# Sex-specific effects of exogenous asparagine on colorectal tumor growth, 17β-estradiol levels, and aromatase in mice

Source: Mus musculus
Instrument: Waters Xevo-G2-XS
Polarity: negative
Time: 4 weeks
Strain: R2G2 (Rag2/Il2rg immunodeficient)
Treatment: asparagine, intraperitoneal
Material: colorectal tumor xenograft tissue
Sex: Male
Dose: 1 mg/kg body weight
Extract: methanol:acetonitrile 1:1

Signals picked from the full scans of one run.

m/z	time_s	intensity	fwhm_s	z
192.065	167	4.5e4	3	1
845.629	168	2.1e4	4	1
847.644	168	5.0e4	5	1
434.302	169	2.2e4	3	1
255.232	169	1.9e4	2	1
689.558	169	2.7e4	5	1
741.549	169	2.6e4	5	-
740.552	170	3.1e4	3	-
737.536	173	3.4e5	3	1
735.520	173	3.2e4	2	1
152.002	173	1.2e6	2	1
106.979	173	1.6e4	2	-
761.578	173	3.8e5	4	1
687.545	173	2.4e5	4	1
854.568	173	5.0e4	2	1
134.046	173	2.1e4	4	-
227.200	173	1.6e4	2	1
759.563	174	3.7e4	3	1
685.528	174	2.4e4	3	1
266.088	174	1.5e4	3	1
747.562	174	4.3e5	3	1
745.549	174	4.3e4	2	1
719.531	175	1.6e4	3	1
733.548	176	1.9e4	3	1
241.046	177	1.6e4	2	-
158.081	178	1.7e4	5	1
490.327	178	1.4e4	3	1
464.313	179	1.1e5	3	1
834.527	179	5.8e4	4	1
909.546	180	3.7e4	3	1
462.299	180	2.4e5	3	1
911.561	180	2.7e4	4	1
810.527	180	2.5e4	6	1
212.073	181	2.5e5	109	1
883.533	181	8.6e4	4	1
885.549	181	8.4e5	4	1
913.576	181	2.3e4	5	1
885.848	181	2.3e4	3	-
554.345	181	1.5e4	3	1
436.283	183	4.0e5	3	1
857.516	183	8.8e4	3	1
478.292	183	2.8e4	3	1
889.575	184	3.5e4	7	1
508.339	184	2.2e4	3	1
582.375	184	5.7e4	3	1
568.360	184	3.5e4	3	1
786.528	185	7.9e4	10	1
859.530	185	3.7e4	4	1
580.361	185	1.5e5	3	1
788.542	185	8.1e4	15	1
566.346	185	8.8e4	3	1
506.324	185	5.8e4	4	1
861.549	185	1.8e5	4	1
863.563	186	8.4e4	8	1
760.510	186	2.2e4	12	1
578.346	186	4.6e4	3	1
564.329	186	3.1e4	3	1
833.516	187	7.2e4	3	-
504.309	187	2.3e4	3	1
835.533	187	1.1e5	5	1
524.275	187	2.7e4	3	1
554.346	187	3.7e5	3	1
540.330	187	2.0e5	3	1
190.053	188	3.1e4	3	1
500.278	188	5.9e4	3	1
807.499	188	2.1e4	4	1
480.309	189	6.0e5	3	1
552.329	189	3.0e4	3	1
538.313	189	1.9e4	3	1
959.606	190	1.6e4	3	1
478.292	190	9.4e5	3	1
957.592	190	1.6e4	2	1
281.247	190	1.5e4	3	1
476.279	191	1.1e5	3	1
452.277	192	3.2e5	3	1
450.263	193	1.0e5	3	1
438.296	195	1.4e4	3	1
151.025	196	9.0e4	4	1
190.016	200	1.5e5	4	1
381.041	200	4.4e4	3	1
112.039	200	1.9e4	4	1
135.029	203	1.8e4	5	1
267.074	203	8.3e5	3	1
535.153	203	4.6e4	4	1
803.233	204	1.2e4	5	1
187.042	212	3.0e5	9	1
186.043	212	5.6e4	10	-
89.023	212	2.1e4	6	1
221.011	212	1.4e4	8	-
189.038	222	1.5e4	3	1
242.077	226	2.5e4	4	-
167.011	230	2.6e4	3	1
524.297	230	1.6e5	3	1
522.282	231	3.9e4	3	1
619.287	235	5.3e4	3	1
599.319	236	2.1e5	3	1
597.302	237	4.8e4	3	1
571.289	240	2.6e4	3	1
164.070	247	5.1e4	6	1
282.083	248	1.7e5	4	1
